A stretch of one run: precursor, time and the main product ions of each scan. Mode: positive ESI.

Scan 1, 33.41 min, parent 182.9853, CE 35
<peaks>
> 138.060 / 1
> 139.112 / 10
> 142.017 / 100
> 159.799 / 2
> 165.068 / 3
</peaks>

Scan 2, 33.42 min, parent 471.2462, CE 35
<peaks>
> 176.952 / 13
> 195.013 / 3
> 216.006 / 4
> 217.988 / 91
> 220.071 / 2
> 229.042 / 1
> 234.139 / 2
> 247.979 / 2
> 261.726 / 2
> 275.716 / 2
> 289.762 / 1
> 384.056 / 8
> 415.319 / 2
> 424.927 / 2
> 428.061 / 6
> 429.345 / 18
> 430.019 / 100
> 430.886 / 3
> 445.126 / 2
> 445.982 / 3
> 446.897 / 13
> 447.683 / 17
> 456.252 / 1
</peaks>

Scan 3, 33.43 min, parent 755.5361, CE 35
<peaks>
> 369.054 / 9
> 386.271 / 7
> 417.995 / 6
> 429.347 / 4
> 456.547 / 6
> 461.066 / 18
> 498.090 / 6
> 500.384 / 9
> 501.445 / 20
> 528.912 / 8
> 535.602 / 4
> 579.488 / 6
> 611.353 / 22
> 643.507 / 8
> 657.396 / 5
> 666.359 / 5
> 680.130 / 8
> 691.299 / 7
> 695.982 / 31
> 712.588 / 5
> 713.888 / 100
> 714.490 / 31
> 719.639 / 5
> 721.566 / 5
> 731.049 / 17
> 731.995 / 21
> 733.696 / 7
> 736.807 / 30
</peaks>

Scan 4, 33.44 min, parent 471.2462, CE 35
<peaks>
> 173.120 / 2
> 176.964 / 8
> 178.013 / 2
> 194.989 / 3
> 217.992 / 44
> 219.006 / 29
> 220.089 / 2
> 221.095 / 1
> 228.891 / 4
> 234.114 / 2
> 243.049 / 4
> 244.008 / 1
> 248.821 / 2
> 256.973 / 2
> 258.057 / 1
> 272.282 / 1
> 300.142 / 1
> 385.221 / 5
> 416.304 / 3
> 426.046 / 1
> 430.134 / 32
> 431.042 / 100
> 445.971 / 4
> 447.283 / 11
> 448.132 / 11
> 448.860 / 12
> 454.473 / 2
> 456.813 / 1
</peaks>

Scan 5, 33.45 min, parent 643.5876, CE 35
<peaks>
> 335.378 / 41
> 359.241 / 27
> 360.355 / 20
> 364.763 / 21
> 372.036 / 19
> 373.345 / 21
> 390.919 / 14
> 429.360 / 17
> 445.404 / 19
> 474.305 / 38
> 478.281 / 25
> 518.064 / 20
> 527.634 / 35
> 531.451 / 54
> 535.138 / 32
> 551.014 / 38
> 565.375 / 35
> 581.493 / 33
> 599.265 / 24
> 601.384 / 25
> 602.311 / 21
> 607.268 / 43
> 614.394 / 56
> 619.639 / 25
> 625.128 / 94
> 625.851 / 100
> 626.497 / 49
> 627.614 / 39
</peaks>

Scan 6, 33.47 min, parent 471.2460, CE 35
<peaks>
> 176.981 / 14
> 195.000 / 4
> 216.052 / 4
> 217.958 / 89
> 220.024 / 3
> 229.005 / 1
> 233.985 / 2
> 247.868 / 2
> 261.841 / 2
> 275.132 / 1
> 299.276 / 1
> 383.681 / 2
> 384.307 / 7
> 415.234 / 3
> 425.052 / 3
> 428.053 / 5
> 429.379 / 21
> 430.055 / 100
> 431.150 / 2
> 444.675 / 1
> 447.278 / 32
> 452.304 / 1
> 456.096 / 1
</peaks>

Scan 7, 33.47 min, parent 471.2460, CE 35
<peaks>
> 173.002 / 4
> 176.945 / 10
> 178.031 / 3
> 188.062 / 2
> 194.879 / 3
> 217.967 / 53
> 219.007 / 19
> 229.055 / 9
> 233.913 / 2
> 243.078 / 7
> 257.249 / 3
> 261.875 / 2
> 270.129 / 2
> 271.092 / 3
> 285.185 / 2
> 300.059 / 3
> 384.141 / 3
> 385.064 / 3
> 416.321 / 2
> 425.186 / 4
> 426.036 / 2
> 429.991 / 58
> 430.969 / 100
> 446.124 / 2
> 447.233 / 19
> 447.974 / 11
> 448.770 / 17
> 457.042 / 2
</peaks>

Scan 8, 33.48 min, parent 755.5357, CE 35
<peaks>
> 338.257 / 2
> 415.926 / 1
> 461.149 / 4
> 462.144 / 1
> 502.258 / 19
> 511.346 / 2
> 525.019 / 3
> 591.146 / 3
> 661.091 / 1
> 695.728 / 40
> 696.375 / 22
> 699.567 / 5
> 708.497 / 3
> 713.865 / 100
> 714.748 / 6
> 715.369 / 2
> 718.928 / 6
> 721.547 / 7
> 730.335 / 3
> 731.449 / 5
> 732.453 / 5
> 733.712 / 2
> 736.304 / 13
> 737.239 / 30
</peaks>

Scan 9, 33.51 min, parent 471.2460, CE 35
<peaks>
> 177.016 / 14
> 195.008 / 3
> 216.048 / 4
> 217.952 / 94
> 219.991 / 2
> 229.011 / 1
> 233.865 / 2
> 247.826 / 3
> 258.783 / 1
> 261.298 / 2
> 261.950 / 2
> 286.034 / 1
> 299.228 / 1
> 303.290 / 1
> 384.186 / 8
> 411.872 / 2
> 415.431 / 2
> 424.329 / 1
> 425.143 / 3
> 428.058 / 5
> 429.403 / 24
> 430.065 / 100
> 430.951 / 3
> 445.311 / 3
> 445.915 / 2
> 447.283 / 33
> 456.025 / 2
</peaks>

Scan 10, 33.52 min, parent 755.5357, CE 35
<peaks>
> 227.219 / 3
> 429.283 / 5
> 441.418 / 2
> 442.112 / 8
> 443.369 / 10
> 444.158 / 11
> 461.948 / 3
> 471.907 / 7
> 501.230 / 5
> 547.265 / 7
> 580.816 / 11
> 625.382 / 6
> 629.790 / 8
> 664.342 / 8
> 695.877 / 63
> 696.560 / 8
> 699.652 / 7
> 710.979 / 3
> 713.843 / 100
> 714.611 / 47
> 718.858 / 2
> 727.852 / 4
> 729.949 / 4
> 731.703 / 30
> 732.729 / 6
> 736.122 / 8
> 736.971 / 39
> 749.452 / 4
</peaks>

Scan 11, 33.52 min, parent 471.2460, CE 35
<peaks>
> 177.033 / 10
> 194.959 / 2
> 217.964 / 56
> 218.975 / 18
> 220.868 / 2
> 229.093 / 11
> 229.919 / 2
> 234.009 / 2
> 242.250 / 3
> 243.169 / 9
> 244.095 / 4
> 247.785 / 2
> 256.110 / 2
> 261.810 / 4
> 270.201 / 2
> 299.012 / 3
> 300.129 / 3
> 384.103 / 5
> 385.269 / 5
> 412.269 / 3
> 416.280 / 3
> 425.239 / 7
> 429.954 / 93
> 431.014 / 100
> 445.846 / 3
> 446.705 / 9
> 448.514 / 16
> 453.404 / 3
</peaks>

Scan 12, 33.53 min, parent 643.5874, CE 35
<peaks>
> 216.036 / 18
> 232.043 / 19
> 269.078 / 14
> 327.853 / 9
> 330.242 / 10
> 350.026 / 10
> 365.308 / 16
> 370.848 / 100
> 372.083 / 42
> 373.924 / 11
> 383.133 / 14
> 408.329 / 10
> 420.998 / 20
> 499.488 / 39
> 511.145 / 10
> 530.448 / 9
> 531.310 / 55
> 541.194 / 18
> 553.091 / 9
> 564.396 / 31
> 583.690 / 22
> 593.460 / 9
> 602.077 / 18
> 612.512 / 69
> 624.507 / 18
> 625.849 / 50
> 626.540 / 17
> 641.756 / 10
</peaks>

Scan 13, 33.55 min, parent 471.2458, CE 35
<peaks>
> 177.072 / 12
> 194.954 / 3
> 215.992 / 4
> 217.998 / 77
> 219.976 / 2
> 229.073 / 1
> 233.964 / 2
> 247.945 / 1
> 313.685 / 1
> 384.091 / 7
> 415.270 / 2
> 424.845 / 3
> 428.022 / 5
> 429.944 / 100
> 431.067 / 3
> 445.061 / 1
> 447.175 / 29
</peaks>

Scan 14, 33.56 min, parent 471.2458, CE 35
<peaks>
> 177.049 / 10
> 178.093 / 3
> 195.040 / 3
> 217.972 / 65
> 219.054 / 27
> 220.031 / 3
> 228.969 / 9
> 229.946 / 2
> 242.956 / 7
> 243.988 / 3
> 256.983 / 4
> 261.968 / 2
> 270.077 / 3
> 272.196 / 4
> 284.141 / 2
> 285.752 / 2
> 300.343 / 2
> 327.391 / 3
> 385.136 / 6
> 416.236 / 3
> 425.299 / 3
> 429.971 / 83
> 430.944 / 100
> 444.830 / 3
> 446.181 / 4
> 446.896 / 6
> 447.673 / 28
> 448.684 / 16
</peaks>

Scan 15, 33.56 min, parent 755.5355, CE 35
<peaks>
> 327.384 / 3
> 417.496 / 4
> 444.220 / 15
> 474.174 / 7
> 499.973 / 17
> 502.306 / 7
> 505.262 / 8
> 529.352 / 5
> 612.984 / 4
> 621.159 / 9
> 642.948 / 3
> 654.380 / 5
> 668.046 / 9
> 669.229 / 6
> 681.279 / 8
> 695.911 / 90
> 696.844 / 4
> 699.322 / 20
> 708.253 / 4
> 709.076 / 19
> 713.359 / 30
> 714.180 / 100
> 718.922 / 4
> 736.652 / 5
> 737.279 / 6
> 739.338 / 16
> 745.613 / 6
> 753.910 / 3
</peaks>

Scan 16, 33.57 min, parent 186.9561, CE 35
<peaks>
> 88.096 / 1
> 97.027 / 16
> 114.997 / 26
> 125.005 / 22
> 129.091 / 8
> 136.073 / 1
> 138.104 / 1
> 143.004 / 23
> 145.997 / 100
> 159.205 / 1
> 163.987 / 7
</peaks>

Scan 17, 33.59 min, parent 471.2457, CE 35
<peaks>
> 176.983 / 12
> 195.016 / 3
> 215.981 / 3
> 218.038 / 75
> 218.976 / 1
> 220.036 / 2
> 233.877 / 2
> 243.090 / 1
> 248.013 / 2
> 261.884 / 2
> 275.724 / 2
> 384.126 / 6
> 411.975 / 1
> 415.256 / 2
> 424.982 / 3
> 428.022 / 5
> 429.886 / 100
> 431.003 / 7
> 444.880 / 1
> 455.871 / 1
</peaks>

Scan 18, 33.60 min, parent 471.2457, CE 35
<peaks>
> 173.063 / 2
> 176.992 / 12
> 178.070 / 4
> 195.025 / 3
> 218.017 / 61
> 219.024 / 24
> 219.967 / 2
> 229.157 / 12
> 229.906 / 3
> 233.963 / 4
> 243.032 / 8
> 247.970 / 2
> 257.097 / 2
> 270.203 / 3
> 299.243 / 2
> 313.117 / 2
> 340.212 / 2
> 354.354 / 2
> 384.280 / 6
> 385.272 / 3
> 416.369 / 3
> 425.251 / 6
> 429.366 / 2
> 430.066 / 64
> 431.056 / 100
> 445.934 / 5
> 446.777 / 5
> 453.870 / 4
</peaks>

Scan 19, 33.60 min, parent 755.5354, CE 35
<peaks>
> 425.367 / 3
> 455.855 / 3
> 460.403 / 5
> 481.940 / 4
> 484.324 / 6
> 502.380 / 3
> 514.487 / 3
> 571.341 / 5
> 598.221 / 4
> 612.391 / 4
> 624.577 / 3
> 643.450 / 3
> 645.634 / 5
> 656.642 / 8
> 663.657 / 4
> 666.597 / 3
> 694.940 / 6
> 696.063 / 34
> 699.375 / 4
> 708.091 / 6
> 708.808 / 5
> 712.538 / 7
> 713.277 / 9
> 714.010 / 100
> 731.231 / 18
> 736.588 / 17
> 737.580 / 11
> 740.591 / 4
</peaks>

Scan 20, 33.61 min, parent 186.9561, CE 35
<peaks>
> 97.092 / 16
> 115.074 / 29
> 125.065 / 23
> 129.027 / 9
> 136.024 / 1
> 138.102 / 2
> 142.918 / 25
> 145.975 / 100
> 159.017 / 1
> 163.911 / 7
> 178.193 / 1
</peaks>

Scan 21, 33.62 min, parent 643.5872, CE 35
<peaks>
> 281.320 / 22
> 297.358 / 34
> 307.111 / 22
> 325.212 / 85
> 350.880 / 37
> 352.264 / 21
> 356.103 / 25
> 433.378 / 23
> 443.870 / 27
> 492.834 / 19
> 497.437 / 38
> 523.341 / 32
> 531.542 / 38
> 539.514 / 22
> 545.466 / 28
> 558.815 / 20
> 567.441 / 16
> 581.587 / 31
> 583.677 / 61
> 593.143 / 30
> 598.147 / 27
> 600.252 / 21
> 602.576 / 31
> 607.249 / 48
> 609.393 / 35
> 612.412 / 68
> 615.366 / 19
> 625.572 / 100
</peaks>

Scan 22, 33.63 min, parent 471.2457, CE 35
<peaks>
> 177.001 / 11
> 195.052 / 3
> 216.006 / 4
> 217.976 / 74
> 219.792 / 2
> 229.024 / 1
> 233.830 / 2
> 247.718 / 2
> 258.275 / 1
> 275.909 / 2
> 384.047 / 7
> 411.808 / 1
> 415.262 / 2
> 424.965 / 2
> 428.003 / 4
> 429.931 / 100
> 431.003 / 1
> 445.472 / 2
> 446.348 / 3
> 447.029 / 9
> 447.744 / 14
> 456.128 / 1
</peaks>

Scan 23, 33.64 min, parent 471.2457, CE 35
<peaks>
> 173.119 / 2
> 177.003 / 11
> 177.953 / 4
> 194.909 / 2
> 217.968 / 46
> 219.018 / 22
> 219.964 / 2
> 228.927 / 5
> 229.953 / 2
> 233.922 / 2
> 242.942 / 4
> 244.102 / 2
> 257.171 / 2
> 262.122 / 3
> 270.323 / 2
> 299.275 / 2
> 384.368 / 5
> 385.238 / 3
> 416.348 / 3
> 425.225 / 4
> 426.126 / 2
> 430.025 / 26
> 431.017 / 100
> 445.806 / 2
> 447.694 / 15
> 448.524 / 13
> 449.442 / 1
> 453.833 / 2
</peaks>

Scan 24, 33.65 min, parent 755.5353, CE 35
<peaks>
> 233.133 / 5
> 341.262 / 4
> 349.409 / 16
> 353.260 / 3
> 442.159 / 23
> 443.197 / 6
> 443.975 / 18
> 455.918 / 12
> 503.327 / 3
> 542.859 / 4
> 593.475 / 8
> 609.709 / 10
> 621.084 / 12
> 639.167 / 8
> 643.357 / 12
> 679.281 / 6
> 695.949 / 13
> 696.823 / 14
> 699.735 / 9
> 713.526 / 100
> 714.131 / 55
> 717.803 / 4
> 730.561 / 24
> 731.359 / 36
> 732.028 / 11
> 736.442 / 18
> 737.373 / 33
> 745.185 / 3
</peaks>

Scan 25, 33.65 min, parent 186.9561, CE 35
<peaks>
> 88.056 / 2
> 97.058 / 15
> 114.993 / 25
> 124.974 / 22
> 129.020 / 9
> 136.023 / 2
> 138.047 / 2
> 140.970 / 1
> 143.005 / 27
> 145.998 / 100
> 163.969 / 7
> 169.218 / 2
</peaks>

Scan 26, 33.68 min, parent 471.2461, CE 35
<peaks>
> 176.992 / 15
> 194.924 / 4
> 216.009 / 5
> 217.917 / 100
> 219.046 / 2
> 220.040 / 2
> 229.024 / 1
> 234.038 / 3
> 243.069 / 1
> 247.823 / 2
> 384.165 / 8
> 411.691 / 1
> 415.216 / 2
> 424.306 / 2
> 425.078 / 2
> 428.042 / 7
> 429.478 / 28
> 430.100 / 100
> 431.182 / 6
> 445.111 / 3
> 446.223 / 7
> 447.495 / 31
> 448.866 / 1
> 456.066 / 1
</peaks>

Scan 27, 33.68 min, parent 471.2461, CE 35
<peaks>
> 173.047 / 1
> 176.986 / 7
> 178.070 / 4
> 195.110 / 2
> 217.976 / 39
> 219.080 / 20
> 220.051 / 2
> 220.943 / 1
> 229.108 / 3
> 229.956 / 2
> 233.781 / 2
> 234.943 / 2
> 242.983 / 6
> 244.097 / 1
> 247.742 / 2
> 270.204 / 2
> 313.135 / 2
> 385.234 / 3
> 416.251 / 2
> 425.252 / 1
> 426.096 / 2
> 430.092 / 33
> 430.989 / 100
> 445.690 / 2
> 447.044 / 5
> 447.944 / 19
> 448.777 / 11
> 454.384 / 2
</peaks>

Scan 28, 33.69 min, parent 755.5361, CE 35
<peaks>
> 344.981 / 8
> 349.043 / 4
> 376.317 / 12
> 409.356 / 6
> 444.206 / 8
> 477.035 / 5
> 478.306 / 13
> 483.961 / 7
> 498.121 / 8
> 501.079 / 6
> 502.468 / 9
> 507.391 / 8
> 518.891 / 11
> 597.125 / 6
> 623.334 / 6
> 695.705 / 47
> 699.595 / 8
> 713.462 / 57
> 714.143 / 100
> 714.768 / 14
> 721.745 / 6
> 725.435 / 5
> 731.035 / 20
> 732.007 / 66
> 736.613 / 25
> 737.384 / 42
> 738.358 / 11
> 739.127 / 11
</peaks>

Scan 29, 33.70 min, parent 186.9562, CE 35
<peaks>
> 97.091 / 15
> 115.080 / 27
> 124.998 / 20
> 128.939 / 8
> 138.077 / 2
> 142.094 / 1
> 143.037 / 25
> 145.919 / 100
> 164.020 / 6
> 169.129 / 2
</peaks>

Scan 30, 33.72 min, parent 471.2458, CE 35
<peaks>
> 176.974 / 14
> 195.038 / 3
> 215.957 / 4
> 217.985 / 86
> 219.979 / 3
> 234.079 / 2
> 243.219 / 1
> 247.901 / 2
> 258.043 / 1
> 275.758 / 1
> 384.128 / 8
> 415.250 / 2
> 424.794 / 3
> 427.960 / 7
> 429.373 / 18
> 430.035 / 100
> 431.026 / 3
> 445.493 / 2
> 446.134 / 3
> 447.363 / 31
> 451.308 / 1
> 455.806 / 2
</peaks>

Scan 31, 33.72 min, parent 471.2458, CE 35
<peaks>
> 173.003 / 2
> 176.978 / 11
> 178.105 / 3
> 195.140 / 3
> 217.941 / 54
> 218.957 / 27
> 219.884 / 2
> 228.178 / 3
> 229.103 / 10
> 234.767 / 3
> 243.133 / 10
> 243.991 / 3
> 270.207 / 2
> 271.273 / 2
> 272.146 / 2
> 313.302 / 3
> 384.230 / 3
> 385.080 / 8
> 412.159 / 3
> 416.304 / 3
> 425.196 / 5
> 426.096 / 3
> 429.251 / 7
> 430.127 / 85
> 431.028 / 100
> 446.688 / 13
> 447.676 / 29
> 448.551 / 19
</peaks>

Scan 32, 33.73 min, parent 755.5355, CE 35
<peaks>
> 326.217 / 1
> 418.140 / 2
> 430.827 / 2
> 443.898 / 2
> 472.668 / 3
> 499.785 / 15
> 502.110 / 4
> 609.053 / 8
> 611.904 / 2
> 633.608 / 4
> 643.719 / 11
> 664.172 / 7
> 669.118 / 3
> 679.520 / 8
> 681.041 / 4
> 695.863 / 22
> 696.472 / 12
> 698.050 / 4
> 699.617 / 6
> 708.172 / 4
> 708.875 / 7
> 709.591 / 9
> 712.399 / 5
> 714.056 / 100
> 714.911 / 4
> 731.447 / 16
> 732.173 / 4
> 736.622 / 25
</peaks>

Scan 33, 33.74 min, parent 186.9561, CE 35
<peaks>
> 88.096 / 3
> 97.059 / 16
> 114.970 / 28
> 125.014 / 22
> 129.078 / 7
> 136.044 / 2
> 138.116 / 1
> 141.090 / 1
> 141.950 / 2
> 143.015 / 22
> 145.959 / 100
> 159.133 / 1
> 163.951 / 8
> 169.187 / 2
> 186.952 / 2
</peaks>

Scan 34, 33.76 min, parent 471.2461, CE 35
<peaks>
> 176.950 / 13
> 195.020 / 3
> 216.003 / 4
> 217.964 / 80
> 220.034 / 2
> 228.823 / 2
> 234.000 / 2
> 243.025 / 1
> 247.821 / 2
> 261.770 / 2
> 289.718 / 1
> 384.069 / 8
> 415.309 / 2
> 424.964 / 2
> 427.992 / 6
> 429.882 / 100
> 431.008 / 4
> 445.499 / 2
> 447.273 / 28
> 451.400 / 1
> 455.818 / 1
</peaks>

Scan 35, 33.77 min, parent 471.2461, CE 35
<peaks>
> 176.932 / 8
> 177.945 / 4
> 194.851 / 2
> 217.964 / 44
> 219.011 / 23
> 220.038 / 2
> 221.038 / 2
> 229.061 / 6
> 230.141 / 2
> 234.968 / 2
> 243.099 / 4
> 244.006 / 2
> 248.896 / 2
> 271.067 / 1
> 276.035 / 1
> 285.117 / 2
> 298.185 / 2
> 312.326 / 1
> 385.122 / 5
> 416.469 / 3
> 424.946 / 2
> 430.168 / 35
> 431.012 / 100
> 444.904 / 1
> 446.362 / 3
> 447.546 / 17
> 448.514 / 27
> 454.515 / 3
</peaks>

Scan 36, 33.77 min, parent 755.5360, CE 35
<peaks>
> 300.195 / 1
> 363.652 / 2
> 381.395 / 3
> 410.878 / 8
> 440.389 / 3
> 478.053 / 9
> 502.149 / 5
> 518.219 / 6
> 578.899 / 7
> 610.022 / 2
> 610.991 / 8
> 625.484 / 8
> 640.548 / 1
> 654.313 / 2
> 692.035 / 5
> 696.035 / 22
> 699.490 / 3
> 709.453 / 1
> 713.476 / 45
> 714.195 / 100
> 714.954 / 3
> 731.419 / 12
> 732.091 / 14
> 736.141 / 13
> 737.042 / 6
> 737.680 / 3
> 745.815 / 7
</peaks>

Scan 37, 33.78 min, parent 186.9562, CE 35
<peaks>
> 96.992 / 17
> 115.001 / 25
> 125.074 / 22
> 129.030 / 8
> 135.999 / 2
> 138.033 / 2
> 142.964 / 25
> 145.980 / 100
> 163.936 / 7
> 169.171 / 2
> 178.174 / 1
</peaks>

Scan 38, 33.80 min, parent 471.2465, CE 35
<peaks>
> 177.015 / 12
> 195.051 / 2
> 215.977 / 4
> 218.000 / 76
> 219.998 / 2
> 229.085 / 1
> 234.118 / 1
> 243.061 / 1
> 247.747 / 2
> 258.324 / 1
> 261.749 / 2
> 384.245 / 5
> 415.314 / 3
> 424.960 / 3
> 428.029 / 6
> 429.921 / 100
> 431.021 / 3
> 445.409 / 3
> 446.143 / 1
> 447.038 / 16
> 447.833 / 11
> 455.907 / 1
</peaks>

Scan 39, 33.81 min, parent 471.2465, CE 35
<peaks>
> 172.921 / 2
> 176.978 / 8
> 178.075 / 3
> 217.963 / 42
> 218.978 / 22
> 220.056 / 2
> 221.160 / 2
> 228.234 / 3
> 229.043 / 8
> 229.931 / 3
> 233.788 / 2
> 234.792 / 2
> 242.123 / 2
> 243.098 / 7
> 244.089 / 2
> 257.183 / 2
> 258.069 / 2
> 284.299 / 2
> 285.131 / 2
> 313.223 / 2
> 385.235 / 6
> 429.929 / 48
> 430.995 / 100
> 446.114 / 5
> 447.009 / 5
> 447.837 / 22
> 448.734 / 14
> 454.105 / 2
</peaks>

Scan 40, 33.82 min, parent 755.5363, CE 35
<peaks>
> 248.988 / 4
> 401.370 / 13
> 461.288 / 15
> 502.822 / 24
> 509.471 / 4
> 511.235 / 3
> 523.844 / 3
> 643.577 / 9
> 662.569 / 7
> 668.117 / 11
> 674.066 / 7
> 691.115 / 4
> 694.626 / 5
> 696.107 / 52
> 708.472 / 4
> 709.365 / 6
> 713.565 / 100
> 714.290 / 36
> 723.290 / 25
> 726.589 / 14
> 731.114 / 23
> 731.967 / 21
> 732.749 / 9
> 737.139 / 3
> 738.423 / 4
> 739.558 / 4
> 745.584 / 10
> 749.535 / 5
</peaks>

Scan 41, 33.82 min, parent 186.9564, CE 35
<peaks>
> 97.045 / 18
> 115.008 / 29
> 125.003 / 23
> 128.975 / 9
> 136.095 / 1
> 138.139 / 2
> 142.112 / 3
> 143.043 / 23
> 145.959 / 100
> 159.175 / 1
> 163.965 / 8
> 169.190 / 1
</peaks>

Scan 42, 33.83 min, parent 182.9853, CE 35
<peaks>
> 123.057 / 4
> 138.146 / 2
> 139.010 / 8
> 141.966 / 100
> 165.199 / 3
</peaks>

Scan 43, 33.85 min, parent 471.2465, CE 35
<peaks>
> 176.962 / 14
> 194.980 / 4
> 216.017 / 5
> 217.980 / 93
> 220.124 / 2
> 229.151 / 1
> 233.949 / 2
> 243.162 / 1
> 247.980 / 2
> 258.152 / 1
> 261.174 / 1
> 261.888 / 2
> 275.872 / 1
> 384.122 / 8
> 415.372 / 2
> 424.892 / 3
> 428.039 / 7
> 429.362 / 16
> 430.026 / 100
> 431.006 / 2
> 445.379 / 4
> 446.222 / 4
> 447.384 / 31
> 451.425 / 1
> 456.122 / 1
</peaks>

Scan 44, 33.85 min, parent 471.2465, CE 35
<peaks>
> 173.049 / 1
> 177.074 / 6
> 177.946 / 4
> 194.988 / 3
> 217.986 / 36
> 218.941 / 17
> 228.982 / 5
> 230.029 / 2
> 234.040 / 2
> 235.078 / 1
> 243.050 / 4
> 243.987 / 2
> 247.819 / 2
> 248.915 / 2
> 258.905 / 1
> 275.978 / 1
> 384.188 / 2
> 385.187 / 5
> 416.352 / 4
> 426.200 / 3
> 429.327 / 3
> 430.159 / 25
> 431.078 / 100
> 445.519 / 2
> 446.358 / 1
> 447.193 / 4
> 448.059 / 20
> 448.946 / 8
</peaks>

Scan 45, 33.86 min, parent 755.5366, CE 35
<peaks>
> 220.218 / 2
> 317.229 / 2
> 367.143 / 3
> 371.996 / 2
> 386.330 / 4
> 444.142 / 7
> 461.201 / 7
> 476.267 / 9
> 502.180 / 7
> 507.450 / 5
> 543.610 / 4
> 605.544 / 5
> 607.431 / 3
> 643.672 / 3
> 657.359 / 7
> 663.594 / 2
> 680.283 / 3
> 683.498 / 4
> 695.725 / 18
> 699.657 / 3
> 704.429 / 4
> 711.423 / 2
> 713.939 / 100
> 714.659 / 6
> 718.812 / 4
> 731.215 / 10
> 732.215 / 3
> 737.030 / 13
</peaks>

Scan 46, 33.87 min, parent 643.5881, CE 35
<peaks>
> 223.987 / 25
> 272.980 / 7
> 288.252 / 10
> 342.863 / 10
> 356.296 / 7
> 359.924 / 11
> 367.398 / 29
> 371.122 / 8
> 371.743 / 11
> 372.384 / 28
> 390.264 / 13
> 444.177 / 11
> 445.142 / 22
> 445.780 / 15
> 478.169 / 14
> 486.471 / 30
> 498.143 / 7
> 531.675 / 32
> 536.196 / 27
> 545.208 / 19
> 566.473 / 10
> 569.328 / 15
> 584.707 / 9
> 597.066 / 9
> 614.003 / 28
> 624.784 / 70
> 625.551 / 100
> 626.600 / 26
</peaks>

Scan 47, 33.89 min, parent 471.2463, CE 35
<peaks>
> 176.982 / 15
> 194.985 / 3
> 216.129 / 5
> 217.920 / 100
> 219.013 / 1
> 219.988 / 2
> 229.003 / 1
> 233.971 / 2
> 247.915 / 2
> 258.840 / 1
> 261.743 / 2
> 285.888 / 1
> 299.292 / 1
> 327.916 / 1
> 384.061 / 10
> 415.291 / 2
> 425.027 / 3
> 428.043 / 6
> 429.485 / 29
> 430.099 / 99
> 430.976 / 6
> 444.948 / 2
> 446.820 / 20
> 447.711 / 17
> 452.292 / 1
> 456.056 / 1
</peaks>

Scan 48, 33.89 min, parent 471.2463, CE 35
<peaks>
> 173.146 / 2
> 176.994 / 9
> 178.002 / 3
> 194.967 / 2
> 218.015 / 44
> 218.975 / 26
> 219.930 / 2
> 221.053 / 2
> 229.154 / 4
> 230.118 / 2
> 233.957 / 2
> 242.785 / 8
> 244.117 / 2
> 257.171 / 2
> 270.160 / 2
> 276.774 / 2
> 299.332 / 2
> 354.183 / 2
> 383.728 / 2
> 385.247 / 6
> 413.200 / 3
> 425.303 / 2
> 426.081 / 2
> 430.194 / 38
> 431.035 / 100
> 446.036 / 3
> 447.173 / 9
> 447.863 / 7
</peaks>

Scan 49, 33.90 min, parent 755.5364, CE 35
<peaks>
> 285.185 / 6
> 341.396 / 8
> 349.136 / 10
> 411.705 / 2
> 459.333 / 2
> 461.532 / 7
> 500.428 / 1
> 502.307 / 13
> 503.248 / 11
> 521.469 / 4
> 541.434 / 4
> 551.487 / 4
> 557.562 / 8
> 565.445 / 7
> 569.309 / 4
> 658.492 / 2
> 668.435 / 12
> 681.282 / 3
> 695.930 / 61
> 699.576 / 9
> 712.391 / 5
> 713.338 / 31
> 714.144 / 100
> 731.078 / 6
> 734.712 / 6
> 737.545 / 8
</peaks>

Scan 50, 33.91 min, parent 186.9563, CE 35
<peaks>
> 97.057 / 17
> 115.090 / 27
> 124.964 / 22
> 129.084 / 8
> 136.018 / 1
> 138.141 / 2
> 142.945 / 27
> 145.950 / 100
> 163.880 / 8
> 177.207 / 4
> 178.061 / 2
</peaks>

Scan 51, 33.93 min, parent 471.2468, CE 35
<peaks>
> 176.970 / 14
> 195.027 / 3
> 216.046 / 5
> 217.969 / 100
> 220.060 / 2
> 229.053 / 1
> 234.033 / 2
> 243.094 / 1
> 247.937 / 2
> 261.266 / 1
> 261.964 / 2
> 299.331 / 1
> 308.308 / 1
> 384.035 / 9
> 415.315 / 3
> 424.489 / 1
> 425.210 / 2
> 428.016 / 6
> 429.421 / 22
> 430.044 / 100
> 430.925 / 3
> 445.390 / 2
> 447.242 / 36
> 455.994 / 1
</peaks>

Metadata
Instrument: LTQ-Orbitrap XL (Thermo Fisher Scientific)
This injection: a blank or control run
Study: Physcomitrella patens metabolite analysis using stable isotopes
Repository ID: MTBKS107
